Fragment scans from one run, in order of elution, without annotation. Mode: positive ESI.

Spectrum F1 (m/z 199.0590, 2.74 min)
87.023:115 108.045:275 134.041:96 134.062:527 140.063:115 145.991:50 149.029:115 152.069:362 153.074:110 154.077:101 158.976:78 174.970:78 180.067:999 181.072:174 199.055:632

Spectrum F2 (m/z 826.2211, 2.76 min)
159.061:173 194.083:221 238.081:159 259.112:173 317.007:207 503.142:163 503.168:197 535.131:307 614.435:207 617.994:163 630.233:202 683.078:154 742.208:192 753.507:173 772.176:389 773.182:159 808.201:226 826.231:999

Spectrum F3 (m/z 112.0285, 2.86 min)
84.016:170 90.947:116 93.020:567 97.023:165 99.023:402 100.029:53 106.015:87 106.964:73 112.029:999

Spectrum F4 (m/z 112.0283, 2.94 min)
84.021:273 93.020:314 97.028:66 109.034:112 112.027:999

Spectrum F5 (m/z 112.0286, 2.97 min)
87.019:115 88.023:78 90.020:141 90.945:46 93.021:86 99.021:158 106.031:81 112.028:999

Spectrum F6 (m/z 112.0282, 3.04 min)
93.021:115 99.022:89 112.029:999

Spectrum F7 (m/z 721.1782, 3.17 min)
127.043:507 177.033:268 179.039:151 186.058:161 187.075:151 220.064:210 272.077:195 289.088:166 310.056:185 421.122:190 499.702:151 562.064:151 568.443:166 618.507:166 628.152:185 703.174:151 708.756:175 721.186:999

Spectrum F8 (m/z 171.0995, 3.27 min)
126.093:67 128.986:83 148.019:150 169.080:111 171.102:999

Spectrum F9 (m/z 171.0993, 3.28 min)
112.029:79 125.988:34 130.151:32 132.003:97 150.015:163 152.069:39 168.025:74 171.100:999

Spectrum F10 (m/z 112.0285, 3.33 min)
75.008:48 93.019:104 99.019:57 112.029:999

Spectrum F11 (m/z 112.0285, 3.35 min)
75.009:103 82.065:70 88.023:97 93.020:100 97.031:94 102.027:97 107.008:45 109.034:39 112.028:999

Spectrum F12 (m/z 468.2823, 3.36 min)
94.063:145 145.051:280 169.135:153 197.143:140 251.039:140 288.105:149 295.098:145 369.212:217 376.080:157 401.105:136 449.214:153 462.505:225 462.827:157 465.192:293 466.038:196 466.125:136 466.198:200 468.285:999

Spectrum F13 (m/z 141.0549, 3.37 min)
97.969:57 111.007:33 113.961:35 115.066:49 121.973:92 123.042:79 130.981:122 131.973:136 137.061:65 141.057:999

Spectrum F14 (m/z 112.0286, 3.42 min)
93.021:300 99.023:161 102.026:65 112.029:999

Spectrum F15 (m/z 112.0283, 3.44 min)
75.010:90 84.016:239 88.119:45 93.022:612 97.028:118 99.021:194 100.942:76 103.023:118 112.030:999

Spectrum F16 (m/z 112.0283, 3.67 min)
75.007:113 81.010:84 84.014:161 90.018:101 93.020:118 97.027:96 98.950:77 100.016:96 106.014:77 106.029:75 112.028:999

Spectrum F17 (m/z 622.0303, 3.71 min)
182.969:29 240.990:18 243.943:66 245.937:24 267.941:20 268.928:22 269.936:51 290.928:19 329.959:32 331.949:18 351.965:22 393.966:27 415.965:29 477.987:20 540.009:112 553.479:21 558.026:19 622.029:999

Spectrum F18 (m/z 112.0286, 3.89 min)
81.011:73 84.016:80 88.022:65 90.015:62 93.021:607 99.020:73 100.031:65 112.028:999

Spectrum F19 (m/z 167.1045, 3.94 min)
84.960:183 114.017:39 124.087:40 127.012:50 131.003:47 133.979:63 143.996:218 149.027:26 156.047:63 161.992:43 164.010:47 167.105:999

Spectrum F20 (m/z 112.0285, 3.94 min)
83.049:53 84.016:61 90.007:61 90.948:46 93.019:148 99.019:42 112.028:999

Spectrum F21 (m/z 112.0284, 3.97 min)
84.013:117 88.006:31 89.023:47 90.017:35 93.008:49 93.022:71 99.021:31 100.986:35 106.027:44 112.029:999

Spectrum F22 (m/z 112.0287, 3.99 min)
84.016:167 85.019:94 90.016:80 93.020:914 98.977:116 99.015:111 106.998:39 108.021:60 109.104:44 112.029:999

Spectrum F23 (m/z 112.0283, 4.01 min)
75.042:50 84.015:244 88.025:147 90.005:66 93.020:530 99.022:244 100.035:57 100.990:38 103.023:97 109.023:64 112.029:999

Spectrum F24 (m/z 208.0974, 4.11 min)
95.018:74 105.032:71 106.066:142 108.046:381 134.060:952 134.086:67 135.062:324 136.076:78 149.009:71 152.074:290 153.075:81 161.047:78 163.148:142 164.104:81 180.104:722 184.998:81 186.980:81 208.094:999

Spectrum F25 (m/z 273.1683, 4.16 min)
152.027:94 158.964:65 172.951:98 181.997:145 182.948:69 184.991:94 191.022:58 195.020:87 205.050:65 235.020:124 246.159:73 254.047:102 254.075:65 257.101:69 273.167:999

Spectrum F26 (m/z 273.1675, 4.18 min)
111.083:77 149.013:44 155.041:69 178.090:44 180.098:62 189.027:49 199.017:72 199.948:59 200.956:46 219.037:41 223.053:67 237.037:46 238.017:59 241.032:49 265.007:49 269.784:36 273.168:999

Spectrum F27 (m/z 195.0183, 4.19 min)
81.071:832 100.992:555 120.061:583 120.088:805 121.029:943 128.986:943 135.043:694 149.012:805 151.102:999 166.079:444 166.986:500 186.957:527

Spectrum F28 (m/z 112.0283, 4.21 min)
84.015:169 93.019:619 97.028:26 99.019:302 103.022:61 109.030:65 112.029:999

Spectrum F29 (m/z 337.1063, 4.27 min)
151.015:69 154.939:44 169.017:46 182.056:59 209.961:33 213.031:40 217.157:57 229.097:63 243.210:44 247.049:59 260.938:48 262.999:75 263.079:36 269.050:38 276.137:40 290.966:46 318.906:48 337.107:999

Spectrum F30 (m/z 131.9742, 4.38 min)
79.996:70 84.013:56 86.096:231 88.013:70 93.020:172 99.021:255 105.999:54 111.023:70 112.029:999 117.987:78 119.004:59 120.025:212 121.033:260 122.020:59 129.031:81 131.973:132

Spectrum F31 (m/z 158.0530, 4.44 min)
93.064:74 99.020:102 112.029:999 113.963:93 121.033:901 125.960:102 128.102:51 128.952:172 134.972:116

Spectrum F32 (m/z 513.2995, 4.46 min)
110.070:71 149.013:177 151.010:79 181.151:74 183.145:74 255.980:93 265.159:71 276.090:71 288.969:79 352.260:101 359.059:71 370.129:71 388.283:86 432.018:74 463.469:93 478.864:79 495.288:133 513.297:999

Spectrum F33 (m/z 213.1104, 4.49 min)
80.951:115 84.960:85 100.942:63 125.982:150 127.042:41 131.921:30 132.905:76 134.990:85 136.957:49 143.992:172 166.124:71 173.036:65 185.017:57 207.020:49 213.110:999

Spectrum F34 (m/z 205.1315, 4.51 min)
111.044:132 115.034:120 125.018:44 132.005:100 150.051:84 168.026:132 176.020:152 177.012:108 178.116:184 187.007:88 192.057:96 201.008:96 205.128:999

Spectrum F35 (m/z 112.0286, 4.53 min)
84.013:129 87.009:55 88.021:62 93.022:296 99.021:269 101.022:33 109.033:81 112.029:999

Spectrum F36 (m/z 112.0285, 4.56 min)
82.981:85 84.017:199 88.022:79 93.021:292 93.064:33 93.129:38 99.022:401 102.033:106 112.026:999

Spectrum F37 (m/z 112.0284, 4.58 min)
84.016:67 88.022:47 88.953:20 90.013:135 93.002:50 93.021:318 96.012:43 97.028:41 99.021:35 109.014:73 112.028:999

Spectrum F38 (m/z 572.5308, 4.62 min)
86.092:147 131.003:197 224.065:147 247.932:206 253.052:156 315.949:142 337.102:202 344.106:220 352.936:151 479.970:170 480.236:147 507.953:151 510.526:174 517.027:165 526.505:999 526.982:316 527.013:197 566.573:151

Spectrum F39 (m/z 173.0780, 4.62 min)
112.029:129 115.031:120 122.017:80 131.999:115 143.995:89 149.941:129 150.015:999 162.055:178 171.099:80

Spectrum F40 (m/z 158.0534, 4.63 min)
95.975:123 106.993:154 112.028:999 113.965:123 115.952:84 121.032:158 125.002:123 127.033:95 131.975:74 135.956:74 147.035:133 152.957:63 156.063:46

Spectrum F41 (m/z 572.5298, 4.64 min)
232.069:145 248.918:140 272.975:154 311.064:164 381.467:198 382.997:145 424.985:130 425.220:154 443.002:159 456.961:164 469.040:130 470.466:145 479.002:236 479.157:154 498.499:145 511.743:174 526.506:999 572.522:150

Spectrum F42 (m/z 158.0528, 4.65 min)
83.086:106 106.993:86 112.029:999 114.972:67 117.939:106 121.035:521 125.003:125 138.026:137 146.966:114 149.011:110 152.991:86 156.035:137

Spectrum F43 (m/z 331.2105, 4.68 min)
121.109:60 130.070:53 143.085:56 149.060:131 166.984:50 184.071:53 186.998:62 193.983:40 195.021:38 228.066:44 256.987:52 266.026:43 306.859:50 308.090:37 313.219:43 329.122:44 329.195:156 331.207:999

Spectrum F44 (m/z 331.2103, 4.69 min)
107.047:35 149.011:52 149.057:35 158.860:35 191.030:38 193.009:35 197.009:43 202.089:56 241.131:50 248.004:34 252.723:50 258.007:35 259.030:43 283.116:38 293.028:34 314.143:41 329.188:146 331.208:999

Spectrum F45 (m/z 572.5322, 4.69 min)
149.017:206 256.991:215 259.088:103 372.029:120 397.995:107 415.119:132 431.926:140 440.382:145 450.100:132 452.233:145 460.261:132 470.545:124 476.979:124 483.069:120 489.587:107 526.504:999 527.013:409 570.033:128

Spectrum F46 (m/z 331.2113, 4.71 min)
109.106:30 135.008:34 142.049:29 149.059:37 152.103:38 155.019:34 166.987:37 188.021:39 205.074:32 261.105:45 279.066:32 283.091:32 290.101:31 306.184:28 329.126:47 329.156:44 329.193:129 331.211:999

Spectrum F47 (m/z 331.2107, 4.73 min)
86.096:82 96.042:76 110.058:86 129.970:67 149.060:235 196.020:92 205.046:89 209.072:70 220.985:104 223.037:82 227.074:70 251.045:140 252.102:73 265.031:110 286.952:73 301.986:73 329.192:189 331.210:999

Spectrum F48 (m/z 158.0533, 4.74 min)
84.044:102 99.020:385 112.028:931 121.033:999 125.000:132 136.952:166 140.056:171 145.050:117 155.031:97

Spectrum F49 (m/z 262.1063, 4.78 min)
112.030:87 131.002:108 141.075:114 149.016:114 162.002:66 168.974:57 169.046:126 172.994:78 186.983:198 187.986:60 194.124:57 204.994:168 223.051:210 241.063:66 244.096:219 245.097:78 249.018:99 262.105:999

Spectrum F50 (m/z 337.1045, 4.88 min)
144.000:127 149.005:104 170.023:85 178.087:82 215.144:78 239.051:69 248.091:72 251.073:98 260.978:78 263.076:140 263.126:75 274.159:85 276.020:91 300.146:78 303.110:78 308.903:121 335.149:160 337.104:999

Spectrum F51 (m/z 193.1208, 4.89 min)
89.058:178 112.028:186 119.085:203 122.851:195 128.993:186 129.055:313 130.999:254 132.988:144 133.086:296 134.064:305 138.054:237 145.966:203 147.058:262 148.992:245 164.061:195 182.990:245 184.991:356 193.122:999

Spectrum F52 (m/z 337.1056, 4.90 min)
128.986:44 131.000:166 133.031:46 149.014:69 151.004:52 169.018:50 194.973:56 195.025:83 214.015:75 215.964:56 241.164:62 248.056:46 263.002:83 287.164:75 297.104:44 306.713:81 335.080:42 337.108:999

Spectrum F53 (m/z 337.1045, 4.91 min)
101.044:63 131.079:71 143.002:74 149.010:61 151.009:132 185.011:48 186.992:48 219.106:61 231.983:61 256.095:51 266.129:119 289.236:117 292.150:51 294.061:101 296.084:117 328.938:58 330.069:71 337.107:999

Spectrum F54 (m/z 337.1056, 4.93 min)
167.027:82 179.028:66 193.013:82 200.028:88 229.084:91 243.032:132 246.918:60 248.129:80 249.027:71 253.062:85 255.093:82 263.000:107 264.994:71 265.075:77 268.081:85 279.019:69 331.213:74 337.102:999

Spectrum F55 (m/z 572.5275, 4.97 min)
132.008:132 149.013:152 157.030:81 173.087:81 184.077:121 208.900:101 214.953:101 226.109:90 232.101:84 436.080:81 496.672:101 526.422:107 526.504:999 526.726:76 527.003:93 527.240:118 547.019:107 560.066:79

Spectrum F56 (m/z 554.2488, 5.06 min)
146.061:36 197.796:38 256.015:28 278.025:30 440.071:34 460.167:30 474.796:30 491.206:30 506.226:32 515.979:39 516.135:32 518.226:99 519.222:46 536.234:274 537.020:39 537.229:54 552.584:35 554.246:999

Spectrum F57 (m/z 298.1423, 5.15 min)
97.097:166 140.140:312 163.970:423 164.082:208 181.089:215 181.977:291 182.991:257 199.990:999 202.904:166 211.140:215 220.100:215 225.141:160 239.104:222 241.001:201 269.014:173 270.197:166 281.129:208 287.133:166

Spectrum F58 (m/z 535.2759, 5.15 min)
126.020:236 148.004:999 337.253:88 413.269:122 462.274:207 463.268:110 478.269:104 480.280:465 481.275:120 484.251:92 498.287:133 499.247:138 502.253:231 503.268:87 508.254:148 508.767:157 518.217:131 520.266:163

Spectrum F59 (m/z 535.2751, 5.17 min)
126.020:530 148.005:999 355.265:117 411.251:328 460.244:154 462.267:165 478.265:366 479.267:173 480.277:437 481.279:147 496.275:179 497.274:109 498.292:179 499.753:147 502.267:263 508.757:188 518.232:122 520.265:279

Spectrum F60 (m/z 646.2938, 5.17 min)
516.205:51 534.215:51 536.237:268 537.246:58 552.232:385 553.235:324 553.743:199 554.247:999 554.754:102 555.251:261 556.246:85 570.244:239 571.246:75 572.263:149 573.266:82 588.262:69 644.282:106 646.286:189

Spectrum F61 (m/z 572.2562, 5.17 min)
163.971:180 251.190:137 406.128:153 508.761:137 516.220:137 518.240:133 526.504:266 534.158:219 534.221:196 535.196:153 536.231:153 552.112:145 552.228:839 553.219:266 554.254:384 570.195:364 570.248:999 572.254:200

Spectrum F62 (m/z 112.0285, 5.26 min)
84.014:144 90.009:69 93.020:267 112.028:999

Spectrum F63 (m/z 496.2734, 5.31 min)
126.022:599 144.086:143 145.104:198 185.131:180 203.141:175 250.113:147 268.825:157 293.227:184 317.228:193 335.230:281 353.257:235 403.064:161 460.258:226 461.253:152 464.284:999 478.271:359 480.279:212 496.269:750

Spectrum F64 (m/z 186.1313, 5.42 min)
75.009:92 75.025:212 84.957:110 123.025:89 125.094:71 127.095:149 128.097:118 145.100:204 147.034:99 148.034:94 163.116:999 163.940:73 164.115:194 166.967:118 173.044:73 181.126:604 181.953:125 186.135:565

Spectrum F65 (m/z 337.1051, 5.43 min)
93.068:83 151.008:140 161.141:54 169.026:62 173.015:52 175.920:60 205.044:54 211.010:54 233.790:117 240.102:73 258.095:57 292.128:54 299.093:70 299.201:73 313.129:57 317.237:70 335.217:54 337.105:999

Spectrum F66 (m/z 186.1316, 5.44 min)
84.959:83 95.016:94 97.033:104 112.027:86 128.049:78 129.052:72 135.083:72 140.020:72 143.993:96 145.109:118 146.109:161 163.115:999 164.057:112 165.113:91 181.125:720 182.124:67 183.130:86 186.132:702

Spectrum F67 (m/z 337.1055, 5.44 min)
107.089:129 108.043:102 151.005:82 170.971:126 187.019:85 195.063:99 220.994:78 221.063:78 247.043:177 258.062:85 263.040:75 266.090:129 277.978:82 281.018:88 283.064:95 289.048:85 307.219:92 337.106:999

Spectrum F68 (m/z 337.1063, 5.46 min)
149.020:116 161.138:94 211.016:51 215.011:83 221.006:76 249.149:49 263.011:56 264.954:69 278.076:56 280.116:58 280.982:67 281.017:51 282.901:49 288.992:49 311.939:67 335.154:54 335.191:89 337.104:999

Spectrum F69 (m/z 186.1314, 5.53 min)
75.027:66 107.054:71 127.094:106 134.048:103 143.956:68 145.104:259 146.959:103 161.969:71 162.017:73 163.115:938 164.061:103 164.122:92 167.014:68 168.149:78 181.109:169 181.129:395 183.015:78 186.132:999

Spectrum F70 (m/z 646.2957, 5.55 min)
500.220:62 536.237:77 554.246:999 555.251:290 556.243:107 572.255:146 573.267:45 646.292:43

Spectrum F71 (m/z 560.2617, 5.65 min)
179.050:34 337.245:47 369.002:32 371.089:32 462.274:44 514.115:44 516.170:47 521.229:49 524.238:94 525.247:83 530.219:33 536.226:39 542.256:50 554.257:79 555.279:35 557.255:100 558.237:94 560.262:999

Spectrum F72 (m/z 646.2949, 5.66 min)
500.213:55 536.241:69 537.240:49 554.173:47 554.248:999 555.251:192 556.249:130 572.256:123 646.293:48

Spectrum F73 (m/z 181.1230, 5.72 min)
97.973:114 111.045:128 113.965:75 115.053:75 116.993:68 130.965:78 131.003:68 135.102:71 137.059:64 139.117:114 141.959:82 152.894:61 159.958:71 163.111:182 169.079:86 176.980:46 177.974:71 181.126:999

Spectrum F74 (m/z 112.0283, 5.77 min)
81.011:47 88.007:42 88.022:48 93.020:328 99.019:122 106.019:31 109.012:48 112.028:999

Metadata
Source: Mus musculus
Mass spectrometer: maXis
Study: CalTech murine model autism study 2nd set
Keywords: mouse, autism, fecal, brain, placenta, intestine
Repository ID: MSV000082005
